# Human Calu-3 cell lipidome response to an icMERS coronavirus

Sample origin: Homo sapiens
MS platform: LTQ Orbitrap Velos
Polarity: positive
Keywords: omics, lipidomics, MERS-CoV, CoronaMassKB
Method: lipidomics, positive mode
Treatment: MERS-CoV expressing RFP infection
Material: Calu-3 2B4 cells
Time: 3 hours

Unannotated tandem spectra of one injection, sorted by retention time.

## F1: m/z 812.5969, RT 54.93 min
Large: [183.982 / 184.980 / 207.928 / 627.555 / 689.534]
Small: [186.040 / 605.615 / 714.666 / 725.580 / 753.532]

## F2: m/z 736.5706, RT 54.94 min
Large: [184.073 / 185.077 / 186.077]
Small: [125.000]

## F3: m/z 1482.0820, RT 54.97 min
Large: [716.665 / 734.553 / 735.635 / 736.667 / 746.612 / 747.624 / 748.688 / 761.698 / 766.619 / 780.592]

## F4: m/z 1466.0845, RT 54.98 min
Large: [732.622 / 733.643 / 734.646 / 735.635 / 736.687 / 746.709 / 748.698 / 917.777 / 918.746 / 919.839]

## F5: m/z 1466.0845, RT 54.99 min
Large: [719.695 / 720.665 / 731.703 / 732.620 / 734.620 / 735.608 / 747.641 / 748.616 / 917.661 / 918.672]

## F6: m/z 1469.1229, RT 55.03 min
Large: [734.672 / 735.599 / 748.635 / 749.625]
Small: [917.626 / 918.671 / 1410.067]

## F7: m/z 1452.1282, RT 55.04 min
Large: [718.708 / 732.720 / 734.643 / 748.687]
Small: [717.923 / 719.633 / 735.655 / 901.714 / 917.754 / 1393.206]

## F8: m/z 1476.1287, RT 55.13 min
Large: [734.589 / 742.598 / 748.628 / 756.637]
Small: [716.592 / 760.565 / 917.616 / 925.652 / 1417.124]

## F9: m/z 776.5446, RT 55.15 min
Large: [385.281 / 386.265 / 387.275 / 390.294 / 391.288 / 392.262 / 758.609]
Small: [183.978 / 293.258 / 757.656]

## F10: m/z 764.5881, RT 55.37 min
Large: [184.073 / 185.077 / 186.077 / 187.081]
Small: [124.999]

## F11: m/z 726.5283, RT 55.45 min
Large: [361.268 / 362.267 / 363.300 / 364.266 / 365.252 / 366.230 / 707.574 / 708.569]
Small: [267.192 / 601.540]

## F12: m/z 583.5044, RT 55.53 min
Large: [269.160 / 279.219 / 285.173 / 491.520 / 565.530]
Small: [203.112 / 277.197 / 287.206 / 509.508 / 547.518]

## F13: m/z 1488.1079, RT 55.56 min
Large: [720.753 / 723.536 / 727.946 / 728.751 / 744.778 / 770.768 / 774.835 / 782.738 / 885.667 / 1203.887]

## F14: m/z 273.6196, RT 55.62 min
Large: [175.213 / 189.179 / 199.148 / 217.187 / 227.938 / 232.187 / 239.217 / 256.243 / 257.211]
Small: [135.049]

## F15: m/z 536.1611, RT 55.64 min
Large: [147.065 / 149.045 / 221.084 / 281.050 / 299.061 / 326.965 / 341.017 / 344.976 / 415.036]
Small: [223.063]

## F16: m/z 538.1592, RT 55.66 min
Large: [147.065 / 149.044 / 281.050 / 282.051 / 283.047 / 299.060 / 301.058 / 328.962 / 343.015 / 417.033]

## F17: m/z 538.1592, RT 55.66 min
Large: [281.069 / 283.055 / 505.187 / 520.473 / 521.179]
Small: [282.070 / 504.262]

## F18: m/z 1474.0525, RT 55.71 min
Large: [364.343 / 609.677 / 724.651 / 750.625 / 972.830]
Small: [361.289 / 387.300 / 744.670 / 947.012 / 1332.931]

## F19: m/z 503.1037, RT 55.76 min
Large: [147.065 / 149.045 / 221.084 / 281.050 / 299.061 / 326.965 / 341.017 / 344.975 / 359.028 / 415.036]

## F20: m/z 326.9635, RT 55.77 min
Large: [250.972 / 266.117 / 267.069 / 308.251 / 309.280]
Small: [171.102 / 175.008 / 250.177 / 291.250 / 310.356]

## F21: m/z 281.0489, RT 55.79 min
Large: [246.297 / 263.303 / 264.238]
Small: [142.130 / 165.137 / 184.200 / 198.183 / 221.208 / 265.065 / 267.085]

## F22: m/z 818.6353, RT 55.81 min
Large: [183.949 / 605.574 / 633.593 / 677.572 / 759.621 / 760.625]
Small: [552.517 / 720.669 / 758.608 / 800.755]

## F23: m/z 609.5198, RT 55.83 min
Large: [279.295 / 305.305 / 591.639]
Small: [269.272 / 277.267 / 285.252 / 287.249 / 311.298 / 355.173 / 517.654]

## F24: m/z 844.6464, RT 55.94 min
Large: [146.981 / 184.073 / 661.544 / 785.534]
Small: [126.141 / 271.030 / 414.850 / 639.568 / 682.393 / 785.848]

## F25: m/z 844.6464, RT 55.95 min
Large: [659.767 / 784.610 / 785.626 / 786.678]
Small: [184.043 / 631.693 / 661.752 / 703.516 / 787.322 / 826.994]

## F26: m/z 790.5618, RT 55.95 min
Large: [184.073 / 185.077 / 186.077 / 731.497]
Small: [146.981 / 187.081 / 605.550 / 607.502 / 649.516]

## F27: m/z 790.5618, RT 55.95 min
Large: [184.014 / 185.024 / 186.017 / 605.634 / 731.590]
Small: [187.076 / 649.630 / 747.588]

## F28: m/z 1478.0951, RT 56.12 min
Large: [692.663 / 718.604 / 732.703 / 760.571 / 774.555 / 786.634]
Small: [717.808 / 744.807 / 943.776 / 1419.185]

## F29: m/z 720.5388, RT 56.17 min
Large: [184.073 / 185.077 / 579.524]
Small: [186.077 / 577.520 / 578.523]

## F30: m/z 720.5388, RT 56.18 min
Large: [183.992 / 578.611 / 579.573]
Small: [577.576]

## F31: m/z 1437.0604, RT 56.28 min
Large: [577.679 / 578.582 / 718.587 / 719.581]

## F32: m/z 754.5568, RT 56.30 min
Large: [146.981 / 549.524 / 571.513 / 695.496]
Small: [95.085 / 97.101 / 111.116 / 184.073 / 599.498 / 754.562]

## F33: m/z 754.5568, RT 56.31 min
Large: [612.739 / 613.585 / 695.521]
Small: [611.639 / 614.208]

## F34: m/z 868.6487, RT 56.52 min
Large: [683.643 / 809.708 / 810.656 / 850.659]
Small: [685.528 / 770.721 / 783.703 / 808.742 / 811.447 / 851.739]

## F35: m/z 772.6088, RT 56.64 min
Large: [184.012 / 185.004 / 631.587 / 729.565]
Small: [185.996 / 414.337 / 479.269 / 649.614 / 712.687 / 713.579]

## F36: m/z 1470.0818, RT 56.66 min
Large: [364.307 / 603.593 / 726.700 / 744.585 / 966.873]
Small: [585.695 / 745.204 / 748.805 / 770.644 / 905.613]

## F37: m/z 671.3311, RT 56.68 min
Large: [295.214 / 296.357 / 297.324 / 342.046 / 654.276]
Small: [277.203 / 279.336 / 339.976 / 340.939 / 653.123]

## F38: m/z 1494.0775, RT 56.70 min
Large: [603.613 / 627.661 / 733.683 / 734.652 / 744.668 / 750.631 / 760.781 / 761.779 / 768.663 / 774.773]

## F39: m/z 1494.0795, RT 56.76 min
Large: [124.999 / 184.073 / 185.077]
Small: [313.205 / 452.362 / 481.193 / 847.993 / 941.355 / 1176.952 / 1431.634]

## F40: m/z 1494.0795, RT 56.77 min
Large: [603.651 / 604.672 / 628.606 / 735.761 / 748.677 / 751.636 / 760.804 / 761.729 / 769.679 / 770.765]

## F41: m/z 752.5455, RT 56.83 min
Large: [363.347 / 364.341 / 365.327 / 366.318 / 390.338 / 392.371 / 393.364 / 394.340 / 611.614 / 734.651]

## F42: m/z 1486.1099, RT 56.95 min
Large: [577.595 / 578.568 / 627.563 / 718.679 / 719.654 / 733.580 / 768.645 / 769.661 / 902.625]
Small: [782.703]

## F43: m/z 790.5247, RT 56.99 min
Large: [120.966 / 164.008 / 184.073 / 341.304 / 605.550 / 627.533 / 649.516 / 650.520 / 747.492]
Small: [463.221]

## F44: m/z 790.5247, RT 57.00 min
Large: [605.619 / 649.569 / 747.537]
Small: [184.010 / 185.013 / 650.213 / 667.592 / 731.567]

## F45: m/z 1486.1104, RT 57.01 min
Large: [627.639 / 718.613 / 768.626]
Small: [577.511 / 717.981 / 732.693 / 767.504 / 782.689 / 951.640 / 1427.227]

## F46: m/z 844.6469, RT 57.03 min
Large: [184.073 / 310.003 / 659.594]
Small: [298.237 / 308.001 / 462.333 / 538.055 / 661.533 / 703.586 / 785.532]

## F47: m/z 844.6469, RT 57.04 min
Large: [659.704 / 785.638 / 786.664]
Small: [183.990 / 462.408 / 633.685 / 645.655 / 703.711 / 784.662 / 826.754]

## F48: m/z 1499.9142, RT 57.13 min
Large: [718.618 / 740.603 / 782.592]
Small: [681.582 / 723.616 / 732.622 / 744.712 / 756.640 / 796.649 / 1441.145]

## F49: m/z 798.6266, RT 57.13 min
Large: [146.982 / 184.073 / 185.076]
Small: [125.000 / 186.077 / 592.537 / 593.540 / 614.518]

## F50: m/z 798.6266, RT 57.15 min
Large: [184.019 / 614.652 / 737.757 / 738.641 / 739.585 / 755.574]
Small: [184.998 / 613.692 / 615.616 / 657.683]

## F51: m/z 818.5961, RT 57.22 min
Large: [184.011 / 550.394 / 633.661 / 677.619 / 759.608]
Small: [508.442 / 676.616 / 758.723 / 774.603 / 775.601]

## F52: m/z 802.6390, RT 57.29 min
Large: [184.001 / 184.989 / 390.309]
Small: [186.004 / 413.319 / 416.379 / 464.370 / 603.620 / 759.360 / 784.770]

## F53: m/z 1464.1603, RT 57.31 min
Large: [719.920 / 720.664 / 734.661 / 744.619 / 745.612 / 758.641]
Small: [718.681 / 721.578 / 746.623 / 927.644]

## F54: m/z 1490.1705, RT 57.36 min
Large: [744.738 / 745.721 / 746.687 / 758.702 / 759.706 / 760.728]
Small: [927.733 / 928.773 / 929.754 / 1431.185]

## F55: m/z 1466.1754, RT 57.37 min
Large: [720.703 / 721.672 / 722.643 / 735.686 / 744.641 / 745.671 / 746.665 / 759.673 / 760.685 / 1407.120]

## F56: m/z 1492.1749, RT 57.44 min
Large: [718.630 / 744.647 / 745.706 / 746.687 / 747.678 / 748.665 / 760.728 / 774.699]
Small: [759.703 / 1433.266]

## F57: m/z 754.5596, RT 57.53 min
Large: [364.283 / 365.299 / 366.292 / 389.355 / 390.345 / 391.324 / 613.624 / 695.581 / 711.570 / 736.646]

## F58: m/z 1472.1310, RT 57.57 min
Large: [720.654 / 722.843 / 723.783 / 724.863 / 748.713 / 751.904 / 755.042 / 763.709 / 766.766 / 796.729]

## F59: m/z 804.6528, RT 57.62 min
Large: [184.073 / 185.077 / 186.077 / 605.549 / 649.515]
Small: [102.055 / 146.982 / 265.252 / 663.528 / 745.516]

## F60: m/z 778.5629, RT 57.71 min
Large: [385.341 / 386.311 / 387.318 / 389.413 / 390.340 / 392.348 / 393.281 / 394.263 / 759.613 / 760.582]

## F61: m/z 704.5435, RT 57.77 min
Large: [339.306 / 340.307 / 341.319 / 364.302 / 365.295 / 366.283 / 686.628]
Small: [390.320 / 391.319 / 685.661]

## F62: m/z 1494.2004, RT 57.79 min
Large: [746.714 / 747.690 / 748.655 / 761.710]
Small: [760.677 / 762.682 / 929.683 / 930.753 / 931.731 / 1435.205]

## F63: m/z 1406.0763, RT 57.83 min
Large: [339.272 / 340.268 / 364.232 / 365.225 / 562.553 / 702.503 / 703.574 / 704.575 / 925.810 / 926.825]

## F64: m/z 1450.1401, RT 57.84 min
Large: [746.597 / 747.670 / 748.607]
Small: [364.299 / 724.597 / 744.582 / 969.970]

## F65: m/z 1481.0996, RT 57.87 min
Large: [720.736 / 721.804 / 734.770 / 735.723 / 746.700 / 747.678 / 748.694 / 760.789 / 761.709 / 778.798]

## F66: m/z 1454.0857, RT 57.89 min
Large: [184.073 / 266.284 / 279.266 / 339.288 / 364.258 / 389.304]
Small: [95.085 / 185.076 / 361.274 / 363.288]

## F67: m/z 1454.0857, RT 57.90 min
Large: [364.293 / 389.336 / 702.657 / 752.602 / 974.803]
Small: [392.319 / 561.593 / 611.645 / 734.677 / 924.897]

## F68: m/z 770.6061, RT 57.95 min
Large: [184.001 / 629.593 / 710.571 / 711.542]
Small: [504.382 / 709.602]

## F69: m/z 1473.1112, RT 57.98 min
Large: [629.627 / 630.733 / 631.621 / 702.782 / 746.572 / 769.646 / 771.598 / 772.625 / 994.781 / 1456.053]

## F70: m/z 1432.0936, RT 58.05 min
Large: [390.243 / 563.605 / 702.540 / 703.606 / 704.583 / 728.561 / 729.604 / 730.587 / 951.835 / 952.801]

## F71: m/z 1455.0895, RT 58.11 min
Large: [339.294 / 390.302 / 587.615 / 613.648 / 728.609 / 754.641 / 976.812]
Small: [710.743 / 752.732 / 753.685]

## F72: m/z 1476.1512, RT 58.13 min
Large: [732.651 / 744.625 / 746.765 / 748.691 / 770.757 / 772.606 / 773.663 / 774.673 / 996.792 / 1417.266]

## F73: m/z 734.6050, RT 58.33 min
Large: [183.992 / 294.289]
Small: [296.292 / 448.343 / 635.602 / 691.653]

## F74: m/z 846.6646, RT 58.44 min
Large: [184.004 / 661.687 / 705.678 / 786.615 / 787.645 / 788.711]
Small: [283.310 / 309.216 / 552.415 / 828.787]

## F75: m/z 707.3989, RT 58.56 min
Large: [184.021 / 322.035 / 333.373 / 351.372 / 609.631 / 690.437]
Small: [439.306 / 587.723 / 689.019 / 689.822]

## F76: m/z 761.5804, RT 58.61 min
Large: [184.007 / 184.999 / 294.294 / 295.306]
Small: [296.323 / 320.321 / 636.620]

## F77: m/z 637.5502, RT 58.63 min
Large: [307.306 / 581.346 / 619.627]
Small: [199.098 / 213.097 / 305.308 / 311.266 / 313.245 / 333.358 / 563.724]

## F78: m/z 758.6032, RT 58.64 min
Large: [183.987 / 617.609 / 659.620 / 660.595]
Small: [489.285 / 490.373 / 504.390 / 518.504 / 637.588 / 698.607]

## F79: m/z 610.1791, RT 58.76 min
Large: [149.045 / 221.084 / 266.998 / 281.051 / 285.009 / 299.061 / 355.069 / 400.984 / 415.036]
Small: [147.065]

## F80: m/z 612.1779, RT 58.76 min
Large: [149.044 / 221.084 / 223.080 / 266.998 / 281.050 / 283.047 / 355.069 / 356.070 / 357.067 / 402.981]

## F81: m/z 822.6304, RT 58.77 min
Large: [183.993 / 681.657 / 822.625]
Small: [510.405 / 763.603]

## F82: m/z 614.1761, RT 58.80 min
Large: [221.084 / 223.080 / 268.995 / 283.048 / 355.069 / 356.069 / 357.067 / 358.067 / 359.065 / 404.979]

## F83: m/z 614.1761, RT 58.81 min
Large: [355.100 / 356.136 / 357.107 / 358.093 / 359.093 / 581.191]
Small: [269.124 / 283.027 / 373.141 / 597.108]

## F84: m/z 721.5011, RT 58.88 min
Large: [184.020 / 185.014 / 663.552]
Small: [364.261 / 575.723 / 580.608 / 581.718 / 597.694 / 598.698 / 704.774]

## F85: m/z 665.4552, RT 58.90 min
Large: [384.143 / 439.202 / 440.205 / 441.208 / 495.264 / 496.268 / 497.270 / 553.333]
Small: [385.146 / 552.331]

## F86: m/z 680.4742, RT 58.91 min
Large: [663.478]
Small: [370.299 / 624.455]

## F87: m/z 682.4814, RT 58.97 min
Large: [283.337 / 297.340 / 311.315 / 535.603 / 536.620 / 562.569 / 664.690 / 665.605]
Small: [575.820 / 584.648]

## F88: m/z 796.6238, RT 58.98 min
Large: [183.993 / 655.620 / 736.612]
Small: [737.581 / 752.576]

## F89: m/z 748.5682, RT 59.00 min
Large: [183.994 / 606.660 / 607.594]
Small: [185.055 / 605.641]

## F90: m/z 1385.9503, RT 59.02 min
Large: [443.362 / 751.407 / 808.818 / 851.717 / 969.015 / 1007.948 / 1070.017 / 1242.097 / 1323.118 / 1368.152]

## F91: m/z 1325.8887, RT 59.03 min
Large: [495.272 / 551.340 / 607.385 / 663.472]
Small: [383.119 / 439.224]

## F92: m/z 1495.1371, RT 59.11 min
Large: [605.580 / 606.620 / 607.635 / 608.658 / 746.663 / 747.644 / 748.683 / 749.725 / 789.812]
Small: [788.865]

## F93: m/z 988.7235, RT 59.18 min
Large: [970.903 / 988.726]
Small: [646.754 / 664.705 / 788.858 / 810.763 / 837.747 / 929.092 / 930.809 / 971.901]

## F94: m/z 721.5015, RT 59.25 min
Large: [183.976 / 185.058 / 580.512]
Small: [575.565 / 597.647 / 703.625 / 704.503]

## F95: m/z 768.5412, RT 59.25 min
Large: [120.966 / 146.981 / 164.008 / 184.073 / 563.538 / 605.549 / 627.530 / 709.512 / 725.507]
Small: [441.237]

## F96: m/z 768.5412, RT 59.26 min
Large: [627.616 / 709.587 / 725.533]
Small: [163.931 / 406.369 / 407.345 / 588.727 / 605.632 / 645.601 / 708.789]

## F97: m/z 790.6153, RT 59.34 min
Large: [183.978 / 184.948]
Small: [185.959 / 406.304 / 747.574]

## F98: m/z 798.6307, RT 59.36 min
Large: [183.990 / 184.974 / 657.679 / 739.619]
Small: [591.618 / 615.614 / 656.701 / 738.669 / 755.605]

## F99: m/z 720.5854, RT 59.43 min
Large: [183.981 / 579.626]
Small: [702.775]

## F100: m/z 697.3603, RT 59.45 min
Large: [305.322 / 323.330 / 340.050 / 680.252]
Small: [678.605]

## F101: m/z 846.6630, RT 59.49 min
Large: [183.954 / 661.644 / 705.604 / 787.599 / 788.649]
Small: [659.688 / 660.777 / 786.568 / 803.604 / 828.667]

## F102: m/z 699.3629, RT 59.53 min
Large: [305.307 / 323.323 / 324.361 / 325.337 / 340.064 / 342.040 / 682.215]
Small: [307.313 / 341.095 / 680.693]

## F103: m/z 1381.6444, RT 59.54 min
Large: [566.608 / 782.756 / 810.865 / 814.662 / 815.638 / 863.464 / 1016.007 / 1208.399 / 1350.407 / 1363.952]

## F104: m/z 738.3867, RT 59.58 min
Large: [294.289 / 695.575]
Small: [295.292 / 361.246 / 378.275 / 400.290 / 575.593 / 597.593 / 615.629 / 694.702]

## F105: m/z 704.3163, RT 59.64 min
Large: [183.999 / 340.318 / 341.350 / 364.304 / 365.325 / 366.285 / 392.352 / 563.624 / 685.817 / 686.667]

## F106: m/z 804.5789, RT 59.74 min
Large: [184.015 / 387.338 / 392.363 / 413.376 / 418.372 / 446.410 / 605.654 / 760.673 / 761.657 / 786.724]

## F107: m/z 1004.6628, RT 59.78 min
Large: [219.070 / 384.168 / 550.412 / 568.394 / 602.495 / 786.531 / 820.643 / 892.665 / 948.617 / 986.645]

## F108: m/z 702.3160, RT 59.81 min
Large: [339.324 / 364.282 / 684.595]
Small: [364.949 / 390.410 / 392.283]

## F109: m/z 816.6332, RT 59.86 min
Large: [183.957 / 184.950 / 631.604 / 757.562 / 773.569 / 816.625]
Small: [186.033 / 675.656 / 693.516 / 718.635]

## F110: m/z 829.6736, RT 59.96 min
Large: [183.954 / 630.602 / 811.678]
Small: [644.583 / 688.624 / 706.618 / 769.718 / 770.541 / 786.613 / 829.667]

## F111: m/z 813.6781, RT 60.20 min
Large: [184.039 / 207.960 / 628.661 / 715.631 / 753.622 / 754.666]
Small: [606.681 / 726.633 / 771.689 / 795.752]

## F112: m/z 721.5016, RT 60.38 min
Large: [184.021 / 184.940]
Small: [371.140 / 565.746 / 580.607 / 597.666 / 623.687 / 661.675 / 663.642 / 703.712]

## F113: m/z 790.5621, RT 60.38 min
Large: [183.998 / 184.993 / 605.613]
Small: [186.058 / 649.712 / 747.617]

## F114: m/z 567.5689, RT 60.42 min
Large: [283.308 / 310.385 / 311.315 / 327.392 / 328.360 / 548.618]
Small: [312.305 / 329.325 / 549.612]

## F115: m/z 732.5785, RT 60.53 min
Large: [340.374 / 364.373 / 365.329 / 366.310 / 368.379 / 369.372 / 392.373 / 393.369 / 394.349 / 714.695]

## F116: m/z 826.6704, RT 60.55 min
Large: [120.966 / 184.073 / 185.076]
Small: [125.000 / 164.008 / 186.077 / 222.013 / 335.330 / 487.220 / 685.552]

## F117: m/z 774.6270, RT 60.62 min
Large: [184.025 / 184.989 / 774.623]
Small: [185.992 / 504.406 / 505.417 / 731.570]

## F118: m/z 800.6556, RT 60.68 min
Large: [183.991 / 185.022 / 659.663]
Small: [186.033 / 657.694 / 658.850 / 740.679 / 741.572 / 757.604 / 782.754]
